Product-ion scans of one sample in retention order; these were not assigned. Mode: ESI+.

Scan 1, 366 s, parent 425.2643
425.2622 / 100
390.0443 / 33
85.0296 / 28
403.7477 / 28
355.4268 / 24
423.2924 / 24
161.1339 / 22
382.6578 / 22
304.0300 / 21
241.9730 / 20
211.0799 / 20
361.2060 / 20
86.0932 / 19
152.8896 / 19
185.0472 / 18
185.0792 / 18
328.2982 / 18
177.1624 / 18

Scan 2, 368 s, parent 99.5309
96.0095 / 100
87.0047 / 75
76.9982 / 20
97.0283 / 16
83.0819 / 16
88.0232 / 16
90.9452 / 11
74.9377 / 10
82.0357 / 7

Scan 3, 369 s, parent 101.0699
101.0698 / 100
97.0262 / 31
88.0206 / 26
95.0074 / 15
87.9387 / 14
78.9977 / 13
76.9931 / 12
79.0198 / 12
99.0082 / 12

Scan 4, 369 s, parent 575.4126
575.4147 / 100
184.0742 / 17
125.0022 / 11
487.7396 / 8
410.7660 / 7
224.1838 / 6
451.2659 / 6
446.0238 / 6
373.2042 / 6
275.1637 / 6
558.2654 / 5
567.1155 / 5
343.1936 / 5
541.3428 / 5
156.0745 / 5
182.1087 / 5
173.0157 / 5
341.9268 / 5

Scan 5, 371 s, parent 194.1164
194.1151 / 100
135.0403 / 13
166.0182 / 10
165.0889 / 9
138.9066 / 8
177.0910 / 8
150.9674 / 6
152.9900 / 6
188.9261 / 5
170.9499 / 5
172.9382 / 4

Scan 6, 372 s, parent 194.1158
194.1156 / 100
135.0454 / 27
190.9839 / 13
150.9355 / 10
168.9446 / 10
177.1155 / 10
158.0099 / 10
170.9702 / 10
114.9176 / 9
154.9245 / 8
168.0395 / 5

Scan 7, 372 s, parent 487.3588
487.3608 / 100
125.0302 / 8
407.7609 / 7
438.2005 / 7
448.1593 / 7
324.1911 / 6
352.0067 / 6
424.2404 / 6
442.2302 / 6
333.3259 / 5
342.0510 / 5
422.0636 / 5
452.5123 / 5
469.2579 / 5
243.9548 / 5
427.8369 / 5
443.7278 / 5
137.0452 / 5

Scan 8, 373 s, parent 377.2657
377.2653 / 100
195.1240 / 10
334.7801 / 9
326.6823 / 8
123.0414 / 8
183.0498 / 8
265.1402 / 8
287.2290 / 8
298.0954 / 8
95.0852 / 7
225.1251 / 7
199.1501 / 7
237.0938 / 7
335.1323 / 7
328.0378 / 6
195.1685 / 6
201.1622 / 6
179.9748 / 6

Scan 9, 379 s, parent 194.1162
194.1195 / 100
135.0400 / 49
86.9761 / 13
91.0533 / 13
152.9442 / 12
121.0420 / 12
152.1136 / 10
159.9660 / 8
136.0479 / 7

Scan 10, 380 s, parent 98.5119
87.0047 / 100
96.0094 / 50
83.9989 / 17
95.0108 / 12

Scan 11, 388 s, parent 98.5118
96.0092 / 100
86.0063 / 39
87.0025 / 39
90.9449 / 12
87.0875 / 10

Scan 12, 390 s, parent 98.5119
87.0047 / 100
96.0099 / 99
85.9757 / 23
95.9917 / 17
87.0892 / 16
77.9995 / 15

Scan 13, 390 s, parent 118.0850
118.0854 / 100
97.9472 / 7

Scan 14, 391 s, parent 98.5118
96.0100 / 100
87.0058 / 63
78.0012 / 52
96.1237 / 32
82.9897 / 24
90.9473 / 20

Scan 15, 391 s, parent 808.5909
184.0719 / 100
808.5850 / 16
185.0771 / 11
806.5782 / 10
627.5495 / 6
622.4916 / 4
805.5726 / 4
628.5309 / 4
804.5627 / 4
804.7411 / 3
623.5089 / 3
379.6621 / 3
806.4848 / 2
599.5491 / 2
124.9965 / 2
640.8712 / 2
740.4590 / 2
185.0543 / 2

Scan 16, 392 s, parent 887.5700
627.5328 / 100
629.5488 / 27
341.3064 / 25
283.0154 / 21
628.5418 / 21
630.5536 / 14
885.5292 / 9
133.0991 / 9
628.4620 / 6
478.3284 / 6
173.0253 / 5
814.4521 / 5
149.1339 / 5
605.5483 / 5
397.4140 / 5
844.0207 / 5
284.0008 / 4
175.1485 / 4

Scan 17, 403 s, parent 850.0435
808.0003 / 100
452.2571 / 17
184.0689 / 15
589.5156 / 14
808.9965 / 12
335.2870 / 11
215.1192 / 11
242.2121 / 10
710.6136 / 10
807.7148 / 10
850.0370 / 10
97.1020 / 10
283.0168 / 9
388.9939 / 9
474.4828 / 9
660.6146 / 9
675.9825 / 9
236.9522 / 9

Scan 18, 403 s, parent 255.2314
237.2220 / 100
101.0567 / 40
114.1347 / 38
149.1319 / 36
196.9614 / 36
219.2145 / 36
232.9474 / 36
212.9622 / 35
162.9855 / 34
81.0671 / 31
163.1504 / 31
177.0195 / 30
111.0738 / 25
177.1646 / 25
238.2217 / 22
97.1020 / 21
195.1771 / 19
137.1335 / 18

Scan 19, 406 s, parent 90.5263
88.0235 / 100
87.0049 / 32
88.0032 / 11
79.0182 / 9

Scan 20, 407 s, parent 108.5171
95.0126 / 100
87.0007 / 43
104.0140 / 40
96.0084 / 33

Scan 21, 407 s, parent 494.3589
494.3633 / 100
322.3494 / 38
316.9989 / 17
184.0797 / 15
419.9263 / 14
341.3718 / 14
450.2500 / 13
295.1876 / 13
419.2691 / 13
243.2053 / 12
447.5154 / 11
344.2027 / 10
340.3621 / 10
442.4717 / 10
472.1942 / 9
160.0783 / 8
437.8140 / 8
444.2109 / 8

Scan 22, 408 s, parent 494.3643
494.3615 / 100
322.3436 / 34
340.3586 / 19
323.3501 / 16
331.2199 / 11
316.9927 / 10
235.2131 / 7
331.1837 / 7
461.3000 / 7
97.1022 / 7
240.9617 / 7
313.2004 / 7
400.1553 / 7
489.2258 / 7
450.2424 / 6
465.7266 / 6
473.7315 / 6
342.3663 / 6

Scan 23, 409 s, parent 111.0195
96.0085 / 100
99.0127 / 28
87.0059 / 20
109.0253 / 12
88.0210 / 12
97.0083 / 11
86.9899 / 10
98.0070 / 10
106.0147 / 10
78.9992 / 9
96.1277 / 8
107.0126 / 7
88.9340 / 6
96.0488 / 6

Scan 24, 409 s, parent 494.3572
322.3427 / 100
313.2003 / 36
330.9705 / 34
452.2643 / 34
476.3461 / 27
352.1960 / 26
383.2626 / 26
183.8926 / 24
420.3200 / 24
457.2513 / 24
440.8098 / 23
463.2254 / 22
349.2516 / 21
491.7148 / 21
193.0220 / 20
309.1668 / 20
317.1956 / 20
347.8329 / 19

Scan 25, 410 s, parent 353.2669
353.2711 / 100
351.2311 / 37
184.0786 / 28
187.0616 / 16
93.0271 / 14
331.3131 / 13
178.0437 / 12
226.0624 / 12
332.2958 / 12
351.2834 / 12
80.9457 / 12
328.8951 / 12
146.0157 / 11
219.0226 / 11
274.8394 / 11
304.9497 / 11
177.8818 / 10
217.0582 / 10

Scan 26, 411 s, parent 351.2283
351.2279 / 100
184.0758 / 17
184.0969 / 7
111.1189 / 7
213.0703 / 7
213.0160 / 6
115.0571 / 5
242.0654 / 5
336.0648 / 5
184.0534 / 5
154.9842 / 5
194.9758 / 5
243.2102 / 5
120.0801 / 5
273.0917 / 5
349.0899 / 5
247.1148 / 4
297.2440 / 4

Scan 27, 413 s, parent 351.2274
351.2275 / 100
264.2669 / 10
184.0712 / 10
79.0528 / 8
235.0888 / 8
329.1689 / 8
349.2605 / 8
298.0905 / 7
319.0934 / 7
161.0163 / 7
316.1057 / 7
340.1816 / 7
314.2151 / 6
151.0408 / 6
265.2102 / 6
90.9746 / 6
164.0560 / 5
296.1976 / 5

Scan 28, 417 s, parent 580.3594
580.3627 / 100
578.4180 / 91
395.3528 / 68
184.0719 / 40
475.3127 / 31
396.3584 / 28
408.3489 / 25
562.3582 / 23
155.0053 / 22
578.5253 / 19
416.2549 / 13
504.3391 / 12
185.0747 / 10
551.1529 / 10
577.8204 / 10
427.0263 / 10
424.2802 / 9
577.4849 / 9

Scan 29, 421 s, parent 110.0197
87.0046 / 100
98.0114 / 52
100.0158 / 25
99.0089 / 22
95.0094 / 22
96.0078 / 22
99.1333 / 22
82.9977 / 16
90.9484 / 16

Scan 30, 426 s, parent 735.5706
184.0723 / 100
379.2808 / 79
732.5530 / 21
380.2877 / 15
185.0736 / 11
733.5506 / 10
735.5687 / 9
124.9988 / 5
337.2054 / 2

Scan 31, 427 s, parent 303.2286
303.2262 / 100
225.1866 / 13
180.1879 / 11
143.0866 / 11
212.2344 / 10
237.8699 / 9
244.0960 / 9
96.0868 / 8
257.1883 / 7
287.2403 / 7
113.0577 / 7
119.0858 / 6
177.1613 / 6
255.1785 / 6
259.2394 / 6
245.2274 / 6
151.1454 / 5
243.0924 / 5

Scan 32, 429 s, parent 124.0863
124.0862 / 100
99.9499 / 5

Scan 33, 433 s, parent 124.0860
124.0887 / 100
113.9630 / 12
97.0263 / 10
116.9654 / 7
105.9423 / 4

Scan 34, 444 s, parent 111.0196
96.0088 / 100
87.0064 / 58
106.0147 / 52
98.0066 / 49
97.0091 / 37
86.9150 / 33
97.0233 / 33
100.9434 / 33
109.0161 / 31

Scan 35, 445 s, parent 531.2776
119.0851 / 100
120.0898 / 23
263.1275 / 19
510.7641 / 19
280.1201 / 16
129.0581 / 16
120.0635 / 12
135.0818 / 12
410.7614 / 12
253.0712 / 10
181.0957 / 10
339.8957 / 10
411.0161 / 10
157.1084 / 9
181.0243 / 9
400.7848 / 9
489.7206 / 9
497.7637 / 9

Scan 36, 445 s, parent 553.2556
553.2556 / 100
533.2809 / 5
527.4986 / 4
478.3311 / 3
491.3041 / 3
98.9689 / 3
409.3757 / 3
423.2602 / 3
539.5090 / 3
183.1060 / 2
450.4695 / 2
419.1803 / 2
228.9733 / 2
534.1601 / 2
514.7776 / 2
136.0802 / 2
322.2114 / 2
412.7772 / 2

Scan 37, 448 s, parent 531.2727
119.0841 / 100
263.1283 / 36
531.2717 / 25
528.8540 / 19
107.0861 / 19
120.0882 / 18
529.6689 / 18
385.7421 / 17
397.4430 / 16
399.7372 / 16
237.1637 / 16
133.0448 / 15
480.2392 / 15
492.0784 / 14
235.1568 / 14
411.1808 / 14
226.9486 / 13
387.1123 / 13

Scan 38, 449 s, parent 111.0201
87.0037 / 100
99.0133 / 67
106.0131 / 53
96.0065 / 45
109.0176 / 39
97.0124 / 34
97.0287 / 25
88.0193 / 22
77.9996 / 19
90.0060 / 19
98.0043 / 17
107.0078 / 16
105.0165 / 16
81.9347 / 10

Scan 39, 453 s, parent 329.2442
329.2404 / 100
181.1171 / 14
95.0435 / 10
208.0541 / 10
327.3601 / 10
119.0868 / 9
155.0887 / 9
311.2915 / 9
286.2810 / 8
327.1851 / 8
117.0703 / 8
310.1183 / 8
205.1230 / 6
307.0965 / 5

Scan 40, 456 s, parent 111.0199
96.0087 / 100
87.0045 / 70
97.0284 / 42
97.0121 / 41
106.0145 / 39
78.9919 / 27
99.0130 / 23
108.0072 / 23
108.0227 / 21
107.0124 / 17
88.0781 / 15
106.1242 / 12

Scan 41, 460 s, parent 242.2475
242.2470 / 100
84.0830 / 12
208.1333 / 10
240.2510 / 8
222.0350 / 6
85.0982 / 5

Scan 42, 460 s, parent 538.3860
397.3709 / 100
538.3890 / 61
535.2737 / 42
410.7547 / 34
411.2700 / 26
366.3755 / 25
478.3342 / 21
282.2833 / 20
466.6526 / 20
408.2618 / 20
497.2750 / 18
520.3630 / 18
407.7306 / 17
385.7510 / 17
492.2301 / 17
522.3215 / 17
354.7411 / 14
439.3375 / 14

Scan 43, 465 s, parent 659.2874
659.2867 / 100
530.2469 / 3
639.3027 / 3
440.7413 / 3
478.3510 / 3
570.4690 / 3
506.4719 / 3
303.7243 / 3
369.7723 / 3
111.1109 / 2
276.1208 / 2
409.2805 / 2
301.2173 / 2
506.2460 / 2
140.0022 / 2
294.1551 / 2
615.9818 / 2
391.2184 / 2

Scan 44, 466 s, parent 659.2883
659.2910 / 100
656.9606 / 8
478.3301 / 7
204.0786 / 5
282.0393 / 4
178.0929 / 4
367.0486 / 4
403.7588 / 4
359.2235 / 4
242.9392 / 3
277.2212 / 3
343.1920 / 3
359.1903 / 3
454.7768 / 3
318.2399 / 3
373.2625 / 3
226.1276 / 3
550.2894 / 3

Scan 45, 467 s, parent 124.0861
124.0847 / 100
100.0314 / 10
96.0376 / 7
116.9694 / 5
83.0606 / 3

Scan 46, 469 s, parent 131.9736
111.0174 / 100
97.0082 / 31
100.0133 / 31
106.0116 / 29
107.0126 / 26
108.9303 / 25
109.0186 / 24
113.9648 / 19
108.1289 / 12

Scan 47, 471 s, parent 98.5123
87.0044 / 100
97.0104 / 29
96.0083 / 11
95.0112 / 10
79.0221 / 9

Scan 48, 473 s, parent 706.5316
184.0727 / 100
706.5380 / 12
703.5778 / 12
704.5779 / 7
185.0744 / 6
124.9993 / 4
704.5276 / 2

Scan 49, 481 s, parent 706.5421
184.0719 / 100
706.5378 / 23
703.5774 / 13
704.5749 / 7
185.0755 / 6
124.9993 / 4

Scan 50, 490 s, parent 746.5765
184.0729 / 100
605.5508 / 42
744.5733 / 10
577.5195 / 8
606.5512 / 8
603.5635 / 5
361.2762 / 5
389.3098 / 5
603.5201 / 4
185.0754 / 4
607.5528 / 3
122.0994 / 2
339.2962 / 2
743.5281 / 2
292.2934 / 2
310.3098 / 2
310.2902 / 2
416.3609 / 2

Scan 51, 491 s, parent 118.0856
118.0859 / 100
117.9593 / 16
116.9688 / 5
118.0587 / 4

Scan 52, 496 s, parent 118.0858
118.0843 / 100
104.5212 / 13

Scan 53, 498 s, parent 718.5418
184.0721 / 100
577.5180 / 95
578.5233 / 43
718.5365 / 42
716.5327 / 12
86.0960 / 12
576.4990 / 8
579.5230 / 7
361.9952 / 7
417.2121 / 6
557.4702 / 6
578.4709 / 6
445.1146 / 6
553.7873 / 6
578.5925 / 6
154.1248 / 6
265.9535 / 6
654.9011 / 5

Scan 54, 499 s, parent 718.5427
184.0721 / 100
577.5201 / 68
578.5155 / 47
718.5363 / 21
185.0773 / 19
577.4739 / 11
716.5365 / 10
265.2436 / 9
125.0022 / 8
308.2972 / 8
339.2889 / 8
309.3012 / 7
700.0259 / 7
478.2966 / 7
139.1146 / 7
218.0692 / 6
361.2744 / 6
664.5065 / 6

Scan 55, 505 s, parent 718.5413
184.0727 / 100
577.5180 / 62
578.5215 / 42
718.5436 / 37
95.0850 / 10
185.0720 / 8
282.2975 / 8
684.3796 / 7
165.1664 / 7
339.2883 / 7
313.2787 / 7
204.0807 / 6
264.2702 / 6
451.1137 / 6
575.6204 / 6
106.9762 / 6
154.1339 / 6
123.1145 / 5

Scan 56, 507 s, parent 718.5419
184.0727 / 100
577.5186 / 56
718.5419 / 47
578.5184 / 35
204.0880 / 27
264.2628 / 11
138.0558 / 10
577.4608 / 10
521.5194 / 8
185.0702 / 7
239.2364 / 7
124.9999 / 7
313.2743 / 5
579.5153 / 5
716.5646 / 5
701.5497 / 5
343.3590 / 5
716.3513 / 5

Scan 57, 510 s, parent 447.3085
447.3035 / 100
124.9004 / 15
392.2228 / 13
367.3188 / 13
356.2253 / 12
217.9219 / 10
281.1055 / 10
357.1730 / 10
408.7588 / 10
86.0989 / 9
323.0652 / 9
337.1682 / 9
131.0276 / 8
215.9341 / 8
319.2000 / 8
180.0144 / 8
241.9691 / 7
269.3183 / 7

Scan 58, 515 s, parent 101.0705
101.0698 / 100
98.0094 / 11

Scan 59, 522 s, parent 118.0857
118.0859 / 100
113.0048 / 10

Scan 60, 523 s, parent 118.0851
118.0867 / 100
94.9423 / 10

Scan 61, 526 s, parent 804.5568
184.0733 / 100
185.0764 / 8
146.9813 / 8
745.4918 / 7
621.4903 / 4
622.4973 / 4
746.4922 / 4
605.5493 / 4
747.5146 / 4
802.6975 / 3
478.3279 / 3
623.5067 / 3
603.5281 / 2
624.5118 / 2
801.6788 / 2
125.0001 / 2

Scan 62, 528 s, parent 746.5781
184.0729 / 100
605.5502 / 29
603.5330 / 15
744.5552 / 13
606.5463 / 12
124.9996 / 6
604.5474 / 6
359.2603 / 5
185.0742 / 4
577.5173 / 4
149.1289 / 3
141.9946 / 3
743.5229 / 3
339.2930 / 3
389.3071 / 3
743.5824 / 2
135.1201 / 2
170.9838 / 2

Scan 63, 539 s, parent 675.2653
675.2651 / 100
184.0728 / 79
407.1406 / 23
97.0334 / 7
672.4670 / 7
671.4775 / 5
575.5023 / 5
672.2161 / 4
663.3359 / 4
291.9350 / 4
407.0396 / 4
308.1462 / 3
83.0826 / 3
673.2067 / 3
409.1368 / 3
555.2517 / 3
240.9364 / 3
613.3983 / 3

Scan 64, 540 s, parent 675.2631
184.0734 / 100
675.2634 / 56
407.1364 / 11
407.2913 / 3
535.4996 / 3
185.0760 / 3
192.1040 / 3
406.3780 / 3
318.0787 / 3
614.6777 / 3
317.1977 / 3
522.3240 / 3
232.0921 / 3
408.0796 / 2
623.8270 / 2
339.2934 / 2

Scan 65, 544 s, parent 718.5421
184.0730 / 100
577.5201 / 69
718.5408 / 38
578.5217 / 25
675.2754 / 8
338.2749 / 5
265.2509 / 5
339.2840 / 4
716.5302 / 4
337.2796 / 4
95.0867 / 4
139.1450 / 4
580.5364 / 3
313.2744 / 3
408.1677 / 3
371.3666 / 3
171.1370 / 3
86.0796 / 3

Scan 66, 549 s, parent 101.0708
101.0706 / 100
89.0049 / 13

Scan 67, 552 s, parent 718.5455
184.0736 / 100
577.5192 / 56
718.5396 / 19
578.5258 / 19
716.5411 / 7
675.2610 / 7
579.5234 / 5
124.9991 / 5
185.0716 / 5
264.2660 / 5
135.1167 / 4
339.2822 / 3
559.5056 / 3
313.2782 / 3
575.5014 / 3
540.5001 / 3
184.0204 / 3
676.2437 / 3

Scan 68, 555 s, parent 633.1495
633.1448 / 100
357.0648 / 15
571.3694 / 12
268.0069 / 11
225.0442 / 9
301.0682 / 9
631.4429 / 9
372.1032 / 8
371.0956 / 8
355.0728 / 7
287.0055 / 7
506.3872 / 6
373.0892 / 6
374.1148 / 6
425.3991 / 6
473.2455 / 5
359.0280 / 5
447.0654 / 5

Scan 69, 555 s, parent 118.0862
118.0857 / 100
116.9699 / 24
117.1090 / 12
117.9797 / 12
117.9571 / 6

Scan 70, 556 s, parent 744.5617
184.0729 / 100
603.5335 / 43
605.5498 / 25
606.5569 / 14
744.5538 / 13
604.5581 / 8
185.0809 / 8
308.2909 / 5
742.5389 / 5
339.2867 / 3
124.9931 / 3
265.2536 / 3
121.0994 / 3
504.3503 / 2
601.5167 / 2
138.1351 / 2
101.0957 / 2

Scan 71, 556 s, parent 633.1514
633.1523 / 100
571.3640 / 12
631.4139 / 12
227.0365 / 9
223.0651 / 8
629.5392 / 8
194.0852 / 8
304.0248 / 8
285.9294 / 7
301.0089 / 6
373.0311 / 6
373.1054 / 6
97.0984 / 6
201.0491 / 6
371.0829 / 5
306.1350 / 5
618.5999 / 5
217.1297 / 5

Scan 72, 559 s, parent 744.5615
184.0727 / 100
603.5338 / 35
605.5532 / 30
744.5561 / 19
604.5355 / 16
135.1147 / 5
742.5305 / 5
606.5461 / 4
339.2873 / 4
742.5634 / 4
308.2909 / 4
577.5168 / 4
602.5256 / 4
741.5544 / 3
601.5188 / 3
603.4576 / 3
605.4920 / 3
123.1239 / 2

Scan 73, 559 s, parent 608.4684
608.4664 / 100
184.0723 / 55
185.0635 / 8
423.3739 / 6
104.1076 / 6
258.0488 / 6
223.0609 / 5
463.2113 / 5
605.4256 / 5
605.5602 / 4
492.5525 / 4
225.0480 / 4
154.0483 / 4
239.1001 / 4
208.9962 / 4
430.0968 / 4
567.9553 / 4
124.9985 / 3

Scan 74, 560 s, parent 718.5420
184.0728 / 100
577.5176 / 40
718.5385 / 15
578.5208 / 13
716.5565 / 7
337.2805 / 4
308.2975 / 3
579.5206 / 3
166.0642 / 3
577.3518 / 3
265.2581 / 3
185.0797 / 3
664.4621 / 2
109.1023 / 2
488.7775 / 2

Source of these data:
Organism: Mus musculus
Instrument: maXis
Preparation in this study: Tissue and fecal extracts in solvent, with extraction solvent blanks, pooled QC and dilution series; LC-MS on a maXis QTOF.
Study: CalTech murine model autism study
